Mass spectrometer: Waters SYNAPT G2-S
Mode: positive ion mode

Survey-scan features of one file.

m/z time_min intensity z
600.467 10.15 7.7e2 -
787.586 10.15 7.6e2 -
227.183 10.15 7.4e2 -
648.784 10.15 7.4e2 -
214.647 10.15 6.0e2 -
193.108 10.15 5.8e2 -
266.160 10.21 6.6e2 -
745.542 10.21 6.5e2 -
593.331 10.21 6.5e2 -
563.204 10.21 5.7e2 -
181.133 10.21 5.6e2 -
824.566 10.21 4.9e2 -
828.301 10.30 9.8e2 -
282.051 10.30 8.1e2 -
320.217 10.30 7.1e2 -
331.209 10.30 7.1e2 -
745.551 10.30 5.0e2 -
759.576 10.30 4.5e2 -
209.166 10.36 1.2e3 -
222.133 10.36 1.0e3 -
172.097 10.36 9.8e2 -
170.165 10.36 6.3e2 -
845.697 10.36 6.3e2 -
390.186 10.44 1.2e3 -
437.314 10.44 9.6e2 -
837.242 10.44 8.6e2 -
485.262 10.44 8.6e2 -
239.148 10.44 7.5e2 -
547.214 10.44 7.4e2 -
296.171 10.44 4.5e2 -
476.276 10.50 1.2e3 -
752.382 10.50 1.1e3 -
324.199 10.50 7.7e2 -
445.119 10.50 4.5e2 -
752.233 10.58 9.4e2 -
564.356 10.58 7.8e2 -
214.253 10.58 7.2e2 -
353.210 10.58 7.1e2 -
633.314 10.58 6.4e2 -
610.823 10.58 6.3e2 -
